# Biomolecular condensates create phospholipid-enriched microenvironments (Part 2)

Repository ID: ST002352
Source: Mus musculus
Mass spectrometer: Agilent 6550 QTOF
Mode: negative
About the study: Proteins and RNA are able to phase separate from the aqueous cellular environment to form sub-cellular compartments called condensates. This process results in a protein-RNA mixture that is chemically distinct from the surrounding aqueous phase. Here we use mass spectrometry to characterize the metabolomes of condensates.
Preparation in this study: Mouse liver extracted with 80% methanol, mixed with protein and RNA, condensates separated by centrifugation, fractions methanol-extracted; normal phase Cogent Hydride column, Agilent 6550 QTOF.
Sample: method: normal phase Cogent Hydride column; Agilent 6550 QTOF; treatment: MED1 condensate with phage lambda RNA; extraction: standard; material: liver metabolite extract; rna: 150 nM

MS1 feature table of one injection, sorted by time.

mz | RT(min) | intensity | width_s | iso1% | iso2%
159.940 | 2.19 | 1.1e4 | 14 | - | -
361.998 | 2.21 | 3.0e4 | 90 | - | -
101.002 | 2.21 | 1.5e4 | 39 | - | -
300.016 | 2.21 | 1.4e4 | 26 | - | -
659.043 | 2.21 | 1.3e4 | 19 | - | -
335.060 | 2.21 | 1.2e4 | 8 | - | -
213.013 | 2.23 | 3.9e4 | 50 | - | -
259.002 | 2.23 | 2.9e4 | 112 | - | -
373.008 | 2.23 | 2.1e4 | 95 | - | -
339.007 | 2.23 | 1.6e4 | 40 | - | -
437.007 | 2.23 | 1.5e4 | 78 | - | -
445.008 | 2.23 | 1.3e4 | 30 | - | -
254.993 | 2.24 | 2.7e4 | 29 | - | -
379.252 | 2.24 | 2.3e4 | 37 | - | -
234.065 | 2.24 | 1.9e4 | 28 | - | -
363.003 | 2.24 | 1.6e4 | 42 | - | -
182.997 | 2.24 | 1.4e4 | 12 | - | -
204.994 | 2.26 | 1.8e4 | 63 | - | -
228.161 | 2.26 | 1.6e4 | 14 | - | -
219.999 | 2.26 | 1.4e4 | 7 | - | -
451.010 | 2.26 | 1.4e4 | 26 | - | -
213.186 | 2.26 | 1.4e4 | 10 | - | -
290.007 | 2.26 | 1.3e4 | 33 | - | -
227.202 | 2.27 | 3.0e4 | 36 | - | -
111.019 | 2.27 | 2.7e4 | 13 | - | -
325.182 | 2.27 | 2.5e4 | 77 | - | -
458.999 | 2.27 | 2.3e4 | 55 | - | -
282.032 | 2.27 | 2.2e4 | 11 | - | -
213.055 | 2.27 | 2.1e4 | 12 | - | -
241.574 | 2.27 | 2.0e4 | 28 | - | -
370.116 | 2.27 | 2.0e4 | 12 | - | -
425.011 | 2.27 | 1.9e4 | 40 | - | -
339.199 | 2.27 | 1.6e4 | 29 | - | -
323.004 | 2.27 | 1.5e4 | 44 | - | -
275.001 | 2.27 | 1.5e4 | 39 | - | -
429.011 | 2.27 | 1.5e4 | 32 | - | -
281.249 | 2.27 | 1.5e4 | 18 | - | -
384.013 | 2.27 | 1.4e4 | 37 | - | -
285.999 | 2.27 | 1.4e4 | 24 | - | -
303.029 | 2.29 | 4.0e4 | 14 | - | -
487.132 | 2.29 | 4.0e4 | 9 | - | -
343.003 | 2.29 | 2.6e4 | 111 | - | -
306.048 | 2.29 | 2.0e4 | 9 | - | -
146.043 | 2.29 | 2.0e4 | 14 | - | -
235.923 | 2.29 | 1.9e4 | 15 | - | -
219.489 | 2.29 | 1.9e4 | 14 | - | -
199.171 | 2.29 | 1.7e4 | 13 | - | -
361.006 | 2.29 | 1.7e4 | 38 | - | -
330.005 | 2.29 | 1.6e4 | 43 | - | -
264.999 | 2.29 | 1.6e4 | 26 | - | -
143.080 | 2.29 | 1.5e4 | 5 | - | -
185.155 | 2.29 | 1.4e4 | 11 | - | -
332.174 | 2.31 | 2.4e4 | 18 | - | -
143.108 | 2.31 | 1.8e4 | 14 | - | -
307.097 | 2.31 | 1.8e4 | 11 | - | -
352.008 | 2.31 | 1.5e4 | 35 | - | -
131.035 | 2.31 | 1.5e4 | 15 | - | -
463.188 | 2.31 | 1.4e4 | 9 | - | -
433.009 | 2.31 | 1.4e4 | 39 | - | -
94.981 | 2.33 | 2.7e4 | 13 | - | -
401.105 | 2.33 | 2.3e4 | 7 | - | -
289.268 | 2.33 | 1.7e4 | 7 | - | -
129.092 | 2.33 | 1.5e4 | 10 | - | -
270.005 | 2.33 | 1.5e4 | 38 | - | -
304.025 | 2.33 | 1.4e4 | 7 | - | -
184.008 | 2.34 | 4.3e4 | 22 | - | -
189.040 | 2.34 | 3.1e4 | 15 | - | -
401.009 | 2.34 | 1.5e4 | 40 | - | -
114.031 | 2.36 | 2.0e4 | 7 | - | -
212.980 | 2.36 | 1.9e4 | 28 | - | -
89.024 | 2.36 | 1.8e4 | 33 | - | -
202.106 | 2.36 | 1.4e4 | 9 | - | -
41.998 | 2.37 | 4.3e4 | 16 | - | -
319.001 | 2.37 | 1.4e4 | 38 | - | -
146.990 | 2.39 | 2.3e4 | 56 | - | -
268.995 | 2.39 | 2.0e4 | 44 | - | -
118.928 | 2.39 | 1.9e4 | 35 | - | -
317.038 | 2.41 | 3.7e4 | 48 | - | -
124.008 | 2.41 | 2.5e4 | 14 | - | -
590.150 | 2.41 | 1.9e4 | 7 | - | -
491.019 | 2.42 | 1.8e4 | 9 | - | -
182.995 | 2.42 | 1.7e4 | 6 | - | -
217.981 | 2.44 | 3.4e4 | 18 | - | -
620.292 | 2.46 | 2.4e4 | 26 | - | -
473.028 | 2.47 | 4.1e4 | 19 | - | -
331.022 | 2.49 | 2.3e4 | 9 | - | -
307.103 | 2.49 | 1.7e4 | 13 | - | -
250.953 | 2.54 | 2.9e4 | 14 | - | -
94.981 | 2.54 | 2.8e4 | 19 | - | -
469.006 | 2.54 | 1.7e4 | 80 | - | -
336.899 | 2.56 | 4.4e4 | 30 | - | -
258.922 | 2.57 | 2.4e4 | 28 | - | -
39.004 | 2.61 | 4.0e4 | 218 | - | -
379.252 | 2.62 | 2.3e4 | 14 | - | -
131.035 | 2.62 | 2.1e4 | 11 | - | -
202.105 | 2.64 | 2.1e4 | 5 | - | -
174.955 | 2.65 | 4.3e4 | 21 | - | -
159.066 | 2.65 | 2.5e4 | 28 | - | -
215.067 | 2.65 | 2.4e4 | 42 | - | -
254.995 | 2.65 | 1.9e4 | 11 | - | -
284.268 | 2.65 | 1.8e4 | 4 | - | -
272.995 | 2.67 | 4.1e4 | 11 | - | -
503.268 | 2.67 | 3.2e4 | 20 | - | -
269.249 | 2.67 | 2.8e4 | 13 | - | -
171.139 | 2.67 | 2.8e4 | 35 | - | -
332.175 | 2.67 | 2.7e4 | 18 | - | -
127.016 | 2.67 | 2.2e4 | 10 | - | -
503.008 | 2.67 | 2.2e4 | 61 | - | -
256.237 | 2.67 | 2.1e4 | 5 | - | -
307.098 | 2.67 | 2.0e4 | 24 | - | -
129.092 | 2.67 | 1.9e4 | 6 | - | -
158.106 | 2.69 | 4.4e4 | 22 | - | -
173.959 | 2.69 | 4.0e4 | 21 | - | -
151.061 | 2.69 | 3.6e4 | 11 | - | -
463.187 | 2.69 | 3.5e4 | 23 | 51 | -
235.923 | 2.69 | 3.0e4 | 17 | - | -
143.108 | 2.69 | 2.8e4 | 19 | - | -
143.082 | 2.69 | 2.8e4 | 18 | - | -
123.545 | 2.69 | 2.7e4 | 18 | - | -
157.123 | 2.69 | 2.5e4 | 35 | - | -
88.004 | 2.69 | 2.5e4 | 43 | - | -
331.028 | 2.69 | 2.4e4 | 14 | - | -
241.218 | 2.69 | 2.3e4 | 10 | - | -
213.186 | 2.69 | 2.3e4 | 6 | - | -
199.171 | 2.69 | 2.2e4 | 10 | - | -
185.155 | 2.69 | 2.1e4 | 7 | - | -
132.997 | 2.69 | 2.0e4 | 4 | - | -
272.000 | 2.69 | 1.7e4 | 7 | - | -
219.489 | 2.71 | 3.3e4 | 24 | - | -
333.033 | 2.71 | 3.1e4 | 24 | - | -
620.292 | 2.71 | 2.1e4 | 9 | - | -
297.280 | 2.72 | 1.9e4 | 8 | - | -
118.928 | 2.72 | 1.8e4 | 31 | - | -
302.052 | 2.74 | 3.5e4 | 18 | - | -
238.987 | 2.75 | 1.8e4 | 10 | - | -
190.996 | 2.75 | 1.7e4 | 9 | - | -
165.040 | 2.77 | 2.2e4 | 16 | - | -
174.017 | 2.79 | 3.3e4 | 18 | - | -
234.996 | 2.79 | 2.4e4 | 82 | - | -
470.027 | 2.80 | 2.3e4 | 14 | - | -
208.986 | 2.80 | 2.1e4 | 19 | - | -
481.131 | 2.80 | 2.1e4 | 13 | - | -
320.995 | 2.82 | 1.6e4 | 13 | - | -
256.940 | 2.84 | 3.6e4 | 17 | - | -
126.905 | 2.84 | 1.6e4 | 9 | - | -
359.041 | 2.85 | 1.9e4 | 9 | - | -
71.014 | 2.85 | 1.6e4 | 11 | - | -
188.000 | 2.87 | 1.7e4 | 11 | - | -
189.058 | 2.89 | 3.3e4 | 16 | - | -
279.002 | 2.90 | 2.5e4 | 8 | - | -
361.020 | 2.90 | 1.9e4 | 12 | - | -
238.094 | 2.90 | 1.8e4 | 5 | - | -
385.002 | 2.94 | 1.8e4 | 13 | - | -
243.063 | 2.94 | 1.7e4 | 8 | - | -
674.039 | 2.95 | 2.0e4 | 31 | - | -
208.935 | 2.95 | 1.8e4 | 13 | - | -
168.990 | 2.97 | 4.8e4 | 251 | - | -
491.004 | 2.97 | 1.5e4 | 12 | - | -
212.980 | 2.99 | 1.6e4 | 11 | - | -
262.994 | 3.02 | 2.3e4 | 33 | - | -
254.999 | 3.04 | 1.8e4 | 15 | - | -
186.047 | 3.04 | 1.6e4 | 7 | - | -
136.892 | 3.04 | 1.5e4 | 10 | - | -
185.011 | 3.05 | 4.0e4 | 20 | - | -
115.944 | 3.05 | 2.0e4 | 6 | - | -
125.001 | 3.05 | 1.8e4 | 14 | - | -
195.906 | 3.07 | 4.8e4 | 119 | - | -
473.028 | 3.09 | 3.4e4 | 37 | - | -
287.993 | 3.09 | 2.8e4 | 19 | - | -
289.991 | 3.10 | 2.5e4 | 10 | - | -
211.002 | 3.12 | 4.3e4 | 19 | - | -
605.156 | 3.13 | 4.6e4 | 115 | - | -
289.994 | 3.17 | 2.0e4 | 5 | - | -
468.995 | 3.19 | 2.4e4 | 43 | - | -
196.905 | 3.19 | 2.3e4 | 29 | - | -
119.035 | 3.19 | 1.9e4 | 15 | - | -
127.001 | 3.20 | 1.9e4 | 32 | - | -
333.036 | 3.22 | 3.8e4 | 55 | - | -
149.046 | 3.22 | 2.8e4 | 11 | - | -
301.006 | 3.27 | 3.1e4 | 14 | - | -
369.008 | 3.27 | 2.6e4 | 119 | - | -
622.133 | 3.27 | 2.4e4 | 50 | - | -
223.023 | 3.28 | 2.4e4 | 8 | - | -
312.901 | 3.37 | 2.5e4 | 21 | - | -
293.946 | 3.37 | 2.1e4 | 12 | - | -
293.892 | 3.38 | 4.7e4 | 40 | - | -
311.902 | 3.38 | 3.4e4 | 30 | - | -
294.890 | 3.43 | 3.8e4 | 39 | - | -
80.965 | 3.45 | 2.7e4 | 8 | - | -
158.106 | 3.47 | 3.3e4 | 42 | - | -
246.941 | 3.47 | 2.1e4 | 12 | - | -
347.004 | 3.48 | 2.7e4 | 143 | - | -
283.264 | 3.52 | 3.2e4 | 40 | - | -
278.019 | 3.52 | 2.4e4 | 6 | - | -
123.545 | 3.55 | 2.5e4 | 31 | - | -
332.174 | 3.55 | 2.4e4 | 23 | - | -
337.078 | 3.55 | 2.3e4 | 5 | - | -
114.934 | 3.56 | 3.3e4 | 120 | - | -
289.274 | 3.60 | 3.7e4 | 14 | - | -
266.947 | 3.60 | 2.4e4 | 10 | - | -
343.082 | 3.62 | 2.2e4 | 4 | - | -
255.233 | 3.63 | 4.2e4 | 43 | - | -
911.379 | 3.65 | 2.3e4 | 9 | - | -
289.279 | 3.66 | 3.9e4 | 6 | - | -
143.082 | 3.66 | 2.5e4 | 32 | - | -
303.035 | 3.68 | 3.8e4 | 9 | - | -
190.036 | 3.68 | 3.8e4 | 205 | - | -
88.004 | 3.68 | 2.2e4 | 8 | - | -
533.102 | 3.80 | 2.6e4 | 4 | - | -
105.019 | 3.81 | 3.1e4 | 11 | - | -
447.137 | 3.86 | 2.7e4 | 5 | - | -
283.104 | 4.00 | 3.1e4 | 8 | - | -
103.004 | 4.01 | 2.7e4 | 15 | - | -
239.023 | 4.03 | 3.5e4 | 55 | - | -
289.503 | 4.03 | 2.7e4 | 7 | - | -
180.060 | 4.04 | 4.2e4 | 40 | - | -
262.972 | 4.08 | 2.9e4 | 23 | - | -
71.014 | 4.09 | 4.4e4 | 38 | - | -
87.009 | 4.09 | 3.6e4 | 29 | - | -
463.188 | 4.09 | 3.6e4 | 63 | - | -
330.041 | 4.09 | 2.9e4 | 34 | - | -
331.033 | 4.09 | 2.5e4 | 12 | - | -
401.076 | 4.09 | 2.5e4 | 8 | - | -
148.992 | 4.11 | 4.5e4 | 62 | - | -
358.958 | 4.11 | 4.4e4 | 35 | - | -
317.003 | 4.11 | 4.3e4 | 69 | - | -
239.078 | 4.11 | 3.3e4 | 29 | - | -
221.012 | 4.14 | 4.8e4 | 65 | - | -
118.992 | 4.14 | 4.2e4 | 9 | - | -
85.029 | 4.14 | 2.3e4 | 8 | - | -
299.995 | 4.16 | 3.0e4 | 41 | - | -
346.001 | 4.36 | 2.3e4 | 9 | - | -
347.004 | 4.41 | 2.4e4 | 18 | - | -
226.996 | 4.47 | 2.4e4 | 36 | - | -
383.101 | 4.49 | 2.6e4 | 13 | - | -
294.985 | 4.53 | 2.6e4 | 29 | - | -
282.085 | 4.54 | 3.2e4 | 17 | - | -
244.989 | 4.56 | 2.5e4 | 50 | - | -
289.273 | 4.57 | 4.3e4 | 10 | - | -
134.895 | 4.61 | 2.8e4 | 34 | - | -
347.004 | 4.64 | 2.4e4 | 27 | - | -
192.991 | 4.72 | 2.5e4 | 48 | - | -
114.934 | 4.79 | 3.3e4 | 52 | - | -
220.989 | 4.79 | 3.2e4 | 108 | - | -
255.233 | 4.81 | 4.3e4 | 81 | - | -
294.890 | 4.81 | 2.5e4 | 25 | - | -
622.133 | 4.91 | 2.2e4 | 6 | - | -
283.264 | 4.92 | 3.3e4 | 53 | - | -
252.998 | 4.92 | 2.4e4 | 19 | - | -
293.892 | 4.94 | 3.5e4 | 36 | - | -
195.906 | 4.94 | 3.3e4 | 50 | - | -
309.040 | 4.97 | 4.1e4 | 27 | - | -
389.014 | 4.99 | 4.5e4 | 256 | - | -
369.007 | 4.99 | 2.5e4 | 15 | - | -
88.004 | 5.04 | 2.7e4 | 23 | - | -
143.083 | 5.09 | 3.5e4 | 66 | - | -
272.065 | 5.10 | 2.4e4 | 13 | - | -
123.545 | 5.12 | 3.5e4 | 57 | - | -
246.941 | 5.14 | 2.3e4 | 9 | - | -
168.015 | 5.22 | 2.8e4 | 9 | - | -
616.105 | 5.25 | 3.2e4 | 14 | - | -
246.941 | 5.35 | 2.4e4 | 7 | - | -
132.924 | 5.38 | 4.9e4 | 142 | - | -
146.041 | 5.38 | 4.0e4 | 69 | - | -
333.038 | 5.43 | 4.1e4 | 126 | - | -
39.004 | 5.52 | 2.7e4 | 6 | - | -
622.133 | 5.80 | 2.8e4 | 46 | - | -
289.460 | 6.08 | 3.7e4 | 10 | - | -
168.989 | 6.16 | 2.8e4 | 8 | - | -
144.994 | 6.46 | 4.3e4 | 64 | - | -
445.077 | 6.54 | 4.1e4 | 5 | - | -
126.004 | 6.66 | 3.5e4 | 7 | - | -
1041.171 | 6.67 | 3.5e4 | 5 | - | -
128.036 | 7.11 | 3.1e4 | 9 | - | -
207.015 | 7.11 | 2.7e4 | 5 | - | -
333.039 | 7.25 | 2.9e4 | 25 | - | -
138.971 | 7.30 | 3.2e4 | 7 | - | -
289.571 | 7.34 | 3.2e4 | 8 | - | -
172.958 | 7.57 | 2.4e4 | 8 | - | -
329.039 | 7.58 | 3.0e4 | 46 | - | -
389.050 | 7.58 | 2.9e4 | 17 | - | -
144.994 | 7.60 | 2.6e4 | 9 | - | -
622.132 | 7.70 | 3.0e4 | 34 | - | -
289.632 | 7.83 | 3.1e4 | 14 | - | -
622.132 | 8.18 | 3.4e4 | 49 | - | -
302.534 | 8.21 | 3.3e4 | 16 | - | -
393.011 | 8.25 | 3.2e4 | 50 | - | -
625.146 | 8.26 | 3.5e4 | 5 | - | -
147.030 | 8.36 | 3.3e4 | 6 | - | -
389.014 | 8.39 | 2.9e4 | 46 | - | -
168.991 | 8.39 | 2.3e4 | 99 | - | -
560.140 | 8.41 | 3.6e4 | 4 | - | -
145.540 | 8.43 | 3.3e4 | 39 | - | -
162.983 | 8.46 | 3.3e4 | 122 | - | -
130.051 | 8.49 | 2.8e4 | 6 | - | -
127.077 | 8.54 | 3.0e4 | 5 | - | -
218.076 | 8.54 | 2.7e4 | 4 | - | -
118.993 | 8.56 | 2.3e4 | 73 | - | -
187.098 | 8.59 | 4.6e4 | 9 | - | -
89.024 | 8.59 | 2.5e4 | 4 | - | -
235.993 | 8.61 | 2.5e4 | 4 | - | -
130.993 | 8.63 | 2.3e4 | 65 | - | -
244.987 | 8.64 | 2.1e4 | 4 | - | -
225.008 | 8.66 | 2.9e4 | 4 | - | -
138.985 | 8.68 | 3.0e4 | 109 | - | -
325.034 | 8.68 | 2.9e4 | 5 | - | -
220.988 | 8.68 | 2.1e4 | 14 | - | -
288.951 | 8.69 | 4.8e4 | 13 | - | -
607.133 | 8.69 | 2.2e4 | 21 | - | -
313.065 | 8.71 | 4.1e4 | 44 | - | -
506.056 | 8.73 | 3.5e4 | 6 | - | -
99.009 | 8.78 | 2.9e4 | 7 | - | -
417.073 | 8.79 | 4.1e4 | 136 | - | -
188.982 | 8.79 | 3.5e4 | 134 | - | -
146.046 | 8.81 | 4.0e4 | 15 | - | -
560.827 | 8.82 | 3.8e4 | 7 | - | -
561.834 | 8.82 | 3.7e4 | 7 | - | -
890.591 | 8.82 | 2.7e4 | 4 | - | -
289.961 | 8.84 | 2.3e4 | 7 | - | -
68.996 | 8.86 | 3.8e4 | 137 | - | -
868.606 | 8.89 | 4.7e4 | 9 | - | -
634.802 | 8.89 | 2.2e4 | 5 | - | -
289.282 | 8.93 | 3.3e4 | 8 | - | -
61.988 | 8.93 | 2.7e4 | 64 | - | -
373.010 | 8.93 | 2.6e4 | 23 | - | -
289.275 | 8.94 | 3.5e4 | 11 | - | -
344.997 | 8.94 | 2.3e4 | 12 | - | -
244.988 | 8.94 | 2.1e4 | 56 | - | -
276.047 | 8.96 | 3.4e4 | 14 | - | -
622.802 | 8.96 | 2.4e4 | 5 | - | -
293.177 | 8.96 | 2.2e4 | 11 | - | -
534.812 | 8.97 | 4.3e4 | 9 | 59 | -
838.560 | 8.97 | 3.8e4 | 9 | - | -
307.115 | 8.99 | 3.4e4 | 5 | - | -
94.995 | 8.99 | 3.2e4 | 105 | - | -
204.063 | 9.02 | 1.8e4 | 4 | - | -
194.990 | 9.04 | 2.3e4 | 43 | - | -
523.323 | 9.07 | 2.0e4 | 5 | - | -
323.033 | 9.09 | 2.4e4 | 11 | - | -
522.815 | 9.09 | 2.2e4 | 8 | - | -
174.089 | 9.11 | 4.8e4 | 15 | - | -
814.560 | 9.11 | 2.7e4 | 9 | - | -
244.059 | 9.11 | 2.2e4 | 12 | - | -
260.454 | 9.11 | 1.9e4 | 8 | - | -
243.063 | 9.12 | 2.6e4 | 6 | - | -
300.023 | 9.12 | 1.7e4 | 16 | - | -
326.993 | 9.12 | 1.5e4 | 38 | - | -
854.521 | 9.14 | 2.8e4 | 9 | - | -
128.035 | 9.14 | 2.7e4 | 8 | - | -
287.984 | 9.14 | 2.5e4 | 4 | - | -
170.046 | 9.14 | 2.0e4 | 6 | - | -
610.802 | 9.14 | 1.7e4 | 10 | - | -
286.024 | 9.16 | 3.4e4 | 7 | - | -
144.067 | 9.16 | 2.1e4 | 4 | - | -
324.031 | 9.16 | 1.2e4 | 9 | - | -
302.996 | 9.17 | 1.6e4 | 40 | - | -
420.003 | 9.19 | 4.9e4 | 17 | - | -
230.989 | 9.19 | 1.2e4 | 23 | - | -
613.140 | 9.21 | 1.4e4 | 6 | - | -
790.559 | 9.21 | 1.2e4 | 5 | - | -
202.998 | 9.21 | 1.2e4 | 29 | - | -
145.540 | 9.21 | 9.6e3 | 17 | - | -
418.023 | 9.21 | 9.0e3 | 7 | - | -
178.072 | 9.22 | 2.6e4 | 8 | - | -
161.045 | 9.22 | 1.4e4 | 6 | - | -
294.988 | 9.22 | 1.3e4 | 13 | - | -
427.004 | 9.22 | 1.0e4 | 6 | - | -
88.040 | 9.24 | 3.5e4 | 11 | - | -
242.987 | 9.24 | 2.6e4 | 107 | - | -
352.041 | 9.24 | 1.3e4 | 5 | - | -
270.068 | 9.24 | 1.2e4 | 4 | - | -
417.008 | 9.24 | 9.7e3 | 5 | - | -
199.171 | 9.24 | 8.4e3 | 7 | - | -
330.076 | 9.26 | 2.7e4 | 8 | - | -
269.078 | 9.26 | 2.3e4 | 6 | - | -
257.079 | 9.26 | 1.4e4 | 5 | - | -
305.999 | 9.26 | 1.2e4 | 9 | - | -
428.039 | 9.26 | 1.1e4 | 7 | - | -
330.033 | 9.26 | 1.0e4 | 6 | - | -
319.008 | 9.27 | 4.4e4 | 9 | 25 | -
144.994 | 9.27 | 4.2e4 | 136 | - | -
255.233 | 9.27 | 3.1e4 | 88 | - | -
321.001 | 9.27 | 2.0e4 | 7 | - | -
252.015 | 9.27 | 1.7e4 | 33 | - | -
376.993 | 9.27 | 1.1e4 | 8 | - | -
44.997 | 9.27 | 1.0e4 | 17 | - | -
343.044 | 9.27 | 9.2e3 | 5 | - | -
258.038 | 9.29 | 3.5e4 | 7 | - | -
1034.992 | 9.29 | 3.1e4 | 51 | - | -
229.046 | 9.29 | 3.0e4 | 8 | - | -
290.035 | 9.29 | 2.7e4 | 6 | - | -
245.078 | 9.29 | 2.6e4 | 7 | - | -
234.995 | 9.29 | 1.4e4 | 31 | - | -
192.991 | 9.29 | 1.3e4 | 31 | - | -
212.060 | 9.29 | 1.2e4 | 4 | - | -
367.005 | 9.29 | 1.1e4 | 20 | - | -
403.004 | 9.29 | 1.1e4 | 5 | - | -
418.076 | 9.29 | 1.1e4 | 30 | - | -
408.998 | 9.29 | 1.1e4 | 28 | - | -
372.867 | 9.29 | 9.3e3 | 7 | - | -
